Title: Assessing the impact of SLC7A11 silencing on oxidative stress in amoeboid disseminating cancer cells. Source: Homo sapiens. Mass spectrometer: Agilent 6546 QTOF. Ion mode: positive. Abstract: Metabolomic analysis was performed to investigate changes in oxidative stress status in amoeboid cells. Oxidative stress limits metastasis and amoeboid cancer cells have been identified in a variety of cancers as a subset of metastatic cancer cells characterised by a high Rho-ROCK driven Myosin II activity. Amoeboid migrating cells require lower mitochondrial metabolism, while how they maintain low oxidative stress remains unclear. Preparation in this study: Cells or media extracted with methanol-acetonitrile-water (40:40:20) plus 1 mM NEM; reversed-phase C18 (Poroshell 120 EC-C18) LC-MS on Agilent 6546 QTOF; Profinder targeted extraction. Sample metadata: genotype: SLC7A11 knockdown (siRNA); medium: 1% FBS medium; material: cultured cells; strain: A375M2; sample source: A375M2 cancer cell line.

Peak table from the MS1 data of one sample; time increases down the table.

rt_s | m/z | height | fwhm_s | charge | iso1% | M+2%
171 | 221.909 | 4.8e3 | 8 | - | - | -
171 | 336.887 | 4.7e3 | 12 | - | - | -
171 | 119.964 | 4.6e3 | 10 | - | - | -
172 | 268.912 | 2.3e4 | 11 | - | - | -
172 | 267.915 | 2.2e4 | 11 | - | - | -
172 | 184.959 | 2.1e4 | 7 | 1 | 16 | -
172 | 183.963 | 1.9e4 | 11 | - | - | -
172 | 108.961 | 1.8e4 | 11 | - | - | -
172 | 307.940 | 1.3e4 | 12 | - | - | -
172 | 138.972 | 1.1e4 | 5 | - | - | -
172 | 145.944 | 7.3e3 | 8 | - | - | -
172 | 243.911 | 6.4e3 | 9 | 2 | 52 | -
172 | 244.911 | 5.7e3 | 7 | 2 | 49 | -
172 | 184.967 | 5.3e3 | 7 | - | - | -
172 | 309.938 | 5.1e3 | 11 | - | - | -
172 | 145.446 | 4.7e3 | 10 | - | - | -
173 | 356.883 | 6.0e3 | 5 | - | - | -
173 | 222.888 | 5.1e3 | 3 | - | - | -
174 | 288.908 | 9.1e3 | 13 | - | - | -
174 | 378.878 | 4.6e3 | 5 | - | - | -
175 | 332.872 | 1.1e4 | 6 | - | - | -
175 | 310.890 | 1.1e4 | 5 | - | - | -
175 | 126.127 | 6.4e3 | 7 | - | - | -
175 | 144.101 | 5.2e3 | 9 | - | - | -
175 | 446.852 | 5.1e3 | 4 | - | - | -
175 | 224.905 | 4.6e3 | 9 | - | - | -
176 | 272.943 | 2.0e4 | 5 | 1 | 19 | -
176 | 164.920 | 1.8e4 | 4 | - | - | -
176 | 408.917 | 9.3e3 | 5 | - | - | -
176 | 468.848 | 8.9e3 | 5 | - | - | -
176 | 340.930 | 8.2e3 | 5 | - | - | -
176 | 204.956 | 7.5e3 | 5 | - | - | -
176 | 612.878 | 7.3e3 | 5 | - | - | -
176 | 263.145 | 6.9e3 | 6 | - | - | -
176 | 536.835 | 6.5e3 | 5 | - | - | -
176 | 476.904 | 5.0e3 | 5 | - | - | -
176 | 288.919 | 4.8e3 | 6 | - | - | -
177 | 816.839 | 8.8e3 | 4 | - | - | -
177 | 748.854 | 8.7e3 | 4 | - | - | -
177 | 680.865 | 7.9e3 | 4 | - | - | -
177 | 740.799 | 7.9e3 | 5 | - | - | -
177 | 876.771 | 7.8e3 | 4 | - | - | -
177 | 544.892 | 7.6e3 | 5 | - | - | -
177 | 808.784 | 7.4e3 | 4 | - | - | -
177 | 400.859 | 7.3e3 | 7 | - | - | -
177 | 672.810 | 6.7e3 | 5 | - | - | -
177 | 884.823 | 6.6e3 | 4 | - | - | -
177 | 854.805 | 5.5e3 | 5 | - | - | -
177 | 106.950 | 5.4e3 | 5 | - | - | -
177 | 640.829 | 4.9e3 | 5 | - | - | -
177 | 232.907 | 4.7e3 | 6 | - | - | -
177 | 191.076 | 4.7e3 | 7 | - | - | -
178 | 158.963 | 2.4e4 | 5 | - | - | -
178 | 498.899 | 2.4e4 | 5 | - | - | -
178 | 566.886 | 2.4e4 | 4 | 1 | 11 | -
178 | 906.821 | 2.2e4 | 4 | 1 | 14 | -
178 | 694.802 | 2.0e4 | 4 | - | - | -
178 | 422.854 | 2.0e4 | 5 | - | - | -
178 | 626.815 | 1.9e4 | 4 | - | - | -
178 | 830.777 | 1.7e4 | 4 | - | - | -
178 | 762.789 | 1.7e4 | 4 | - | - | -
178 | 558.828 | 1.6e4 | 4 | - | - | -
178 | 898.763 | 1.6e4 | 4 | - | - | -
178 | 974.808 | 1.3e4 | 4 | - | - | -
178 | 966.750 | 9.4e3 | 4 | - | - | -
178 | 1042.796 | 8.1e3 | 4 | - | - | -
178 | 604.824 | 7.8e3 | 5 | - | - | -
178 | 332.883 | 7.8e3 | 5 | - | - | -
178 | 446.883 | 7.5e3 | 6 | - | - | -
178 | 718.835 | 6.7e3 | 4 | - | - | -
178 | 294.937 | 6.6e3 | 5 | - | - | -
178 | 650.847 | 6.3e3 | 6 | - | - | -
178 | 786.820 | 6.3e3 | 4 | - | - | -
178 | 378.898 | 6.2e3 | 4 | - | - | -
178 | 846.748 | 5.8e3 | 4 | - | - | -
178 | 778.760 | 5.5e3 | 4 | - | - | -
178 | 1110.782 | 5.4e3 | 4 | - | - | -
178 | 302.853 | 5.0e3 | 5 | - | - | -
178 | 162.950 | 4.9e3 | 6 | - | - | -
180 | 202.884 | 6.5e3 | 4 | - | - | -
181 | 288.858 | 2.0e4 | 4 | - | - | -
181 | 328.852 | 1.7e4 | 4 | - | - | -
181 | 306.869 | 1.3e4 | 3 | - | - | -
181 | 180.903 | 9.0e3 | 5 | - | - | -
182 | 244.869 | 5.8e3 | 5 | - | - | -
189 | 254.823 | 4.9e3 | 6 | - | - | -
190 | 256.819 | 6.5e3 | 6 | - | - | -
191 | 191.039 | 2.0e4 | 5 | - | - | -
191 | 338.049 | 7.8e3 | 5 | - | - | -
191 | 169.985 | 4.5e3 | 10 | - | - | -
192 | 296.065 | 2.1e4 | 5 | 1 | 13 | -
192 | 515.211 | 1.1e4 | 4 | 1 | 25 | -
192 | 206.054 | 8.2e3 | 13 | - | - | -
192 | 180.903 | 6.9e3 | 14 | - | - | -
192 | 441.174 | 5.8e3 | 5 | - | - | -
193 | 164.029 | 1.1e4 | 5 | - | - | -
193 | 199.036 | 4.6e3 | 8 | - | - | -
194 | 273.961 | 4.8e3 | 7 | - | - | -
195 | 333.964 | 1.8e4 | 7 | 1 | 7 | -
195 | 405.021 | 1.5e4 | 5 | 1 | 21 | -
195 | 524.980 | 1.0e4 | 5 | 1 | 26 | -
195 | 596.038 | 6.2e3 | 5 | - | - | -
195 | 205.067 | 6.0e3 | 5 | - | - | -
195 | 130.049 | 6.0e3 | 9 | - | - | -
195 | 546.960 | 5.8e3 | 5 | - | - | -
195 | 715.996 | 4.8e3 | 4 | - | - | -
195 | 169.058 | 4.7e3 | 9 | - | - | -
196 | 383.040 | 1.3e4 | 5 | - | - | -
196 | 355.945 | 1.3e4 | 8 | - | - | -
196 | 271.964 | 1.2e4 | 7 | - | - | -
196 | 142.947 | 1.0e4 | 12 | - | - | -
196 | 102.055 | 8.5e3 | 7 | - | - | -
196 | 170.042 | 8.3e3 | 4 | - | - | -
196 | 229.979 | 7.8e3 | 6 | - | - | -
196 | 246.180 | 7.6e3 | 6 | - | - | -
196 | 215.008 | 5.0e3 | 7 | - | - | -
196 | 475.903 | 4.9e3 | 8 | - | - | -
197 | 203.052 | 1.9e4 | 10 | - | - | -
197 | 399.142 | 6.9e3 | 6 | - | - | -
197 | 250.092 | 5.8e3 | 6 | - | - | -
197 | 140.067 | 5.4e3 | 5 | - | - | -
198 | 652.049 | 2.0e4 | 5 | 1 | 26 | 8
198 | 674.031 | 1.7e4 | 6 | 1 | 21 | -
198 | 630.067 | 1.4e4 | 5 | 1 | 20 | -
198 | 426.990 | 1.1e4 | 7 | - | - | -
198 | 793.988 | 6.7e3 | 6 | - | - | -
199 | 204.086 | 7.1e3 | 5 | - | - | -
200 | 125.046 | 8.3e3 | 7 | - | - | -
200 | 109.075 | 4.8e3 | 6 | - | - | -
201 | 119.060 | 1.4e4 | 7 | - | - | -
201 | 110.059 | 7.8e3 | 9 | - | - | -
202 | 474.034 | 5.4e3 | 6 | - | - | -
203 | 314.083 | 1.7e4 | 7 | 1 | 15 | -
203 | 113.029 | 1.3e4 | 5 | - | - | -
203 | 274.091 | 1.3e4 | 4 | - | - | -
203 | 292.101 | 8.9e3 | 6 | - | - | -
204 | 136.061 | 2.3e4 | 5 | - | - | -
204 | 693.904 | 9.9e3 | 8 | 1 | 15 | -
204 | 280.897 | 9.1e3 | 6 | - | - | -
204 | 428.034 | 7.7e3 | 5 | - | - | -
204 | 1080.952 | 6.3e3 | 6 | - | - | -
204 | 348.068 | 5.6e3 | 6 | - | - | -
204 | 922.013 | 4.6e3 | 4 | - | - | -
204 | 148.060 | 4.5e3 | 6 | - | - | -
205 | 129.065 | 1.4e4 | 4 | - | - | -
205 | 1058.958 | 9.1e3 | 5 | 1 | 42 | -
205 | 1036.976 | 9.0e3 | 5 | 1 | 34 | -
205 | 715.886 | 8.7e3 | 9 | 1 | 18 | -
205 | 1080.939 | 8.6e3 | 5 | 1 | 32 | -
205 | 671.922 | 8.3e3 | 7 | - | - | -
205 | 727.926 | 8.2e3 | 7 | - | - | -
205 | 252.143 | 6.6e3 | 6 | - | - | -
205 | 302.878 | 6.3e3 | 8 | - | - | -
205 | 1102.917 | 6.3e3 | 5 | 1 | 33 | -
205 | 376.918 | 5.8e3 | 5 | - | - | -
205 | 1124.899 | 5.4e3 | 5 | 1 | 36 | -
206 | 545.950 | 1.3e4 | 9 | 1 | 24 | -
206 | 749.909 | 7.2e3 | 8 | - | - | -
206 | 771.890 | 5.9e3 | 8 | - | - | -
206 | 653.885 | 5.6e3 | 7 | - | - | -
206 | 416.911 | 4.8e3 | 10 | - | - | -
206 | 365.103 | 4.7e3 | 10 | - | - | -
207 | 567.933 | 1.4e4 | 9 | 1 | 25 | -
207 | 589.916 | 1.1e4 | 8 | 1 | 30 | -
207 | 726.997 | 5.8e3 | 4 | - | - | -
208 | 170.032 | 2.1e4 | 5 | - | - | -
208 | 115.050 | 1.7e4 | 5 | - | - | -
208 | 263.145 | 1.0e4 | 4 | - | - | -
208 | 683.032 | 6.1e3 | 4 | - | - | -
208 | 705.013 | 5.7e3 | 3 | - | - | -
208 | 611.901 | 4.8e3 | 7 | - | - | -
210 | 357.248 | 1.3e4 | 6 | 1 | 26 | -
210 | 730.234 | 8.3e3 | 7 | 1 | 22 | -
210 | 611.922 | 7.0e3 | 11 | - | - | -
210 | 605.908 | 6.0e3 | 17 | - | - | -
211 | 335.093 | 2.3e4 | 6 | 1 | 25 | -
211 | 254.195 | 2.2e4 | 9 | 1 | 15 | 13
211 | 568.182 | 1.9e4 | 5 | 1 | 26 | -
211 | 493.980 | 1.3e4 | 5 | - | - | -
211 | 141.065 | 1.0e4 | 5 | - | - | -
211 | 155.117 | 5.2e3 | 12 | - | - | -
212 | 155.081 | 2.2e4 | 8 | - | - | -
212 | 343.232 | 2.1e4 | 6 | - | - | -
212 | 545.977 | 2.1e4 | 9 | 1 | 18 | 9
212 | 152.056 | 1.6e4 | 6 | - | - | -
212 | 200.931 | 1.2e4 | 5 | - | - | -
212 | 368.021 | 1.1e4 | 5 | - | - | -
212 | 523.995 | 1.1e4 | 9 | 1 | 25 | -
212 | 465.983 | 1.1e4 | 5 | 3 | 96 | -
212 | 110.071 | 1.0e4 | 5 | - | - | -
212 | 119.035 | 9.5e3 | 5 | - | - | -
212 | 252.169 | 9.5e3 | 5 | - | - | -
212 | 170.117 | 9.4e3 | 3 | - | - | -
212 | 487.991 | 8.4e3 | 5 | - | - | -
212 | 444.030 | 8.1e3 | 4 | - | - | -
212 | 370.050 | 7.2e3 | 5 | - | - | -
212 | 608.012 | 7.1e3 | 6 | - | - | -
212 | 565.965 | 6.5e3 | 5 | - | - | -
212 | 314.962 | 6.0e3 | 4 | - | - | -
212 | 324.057 | 5.8e3 | 5 | - | - | -
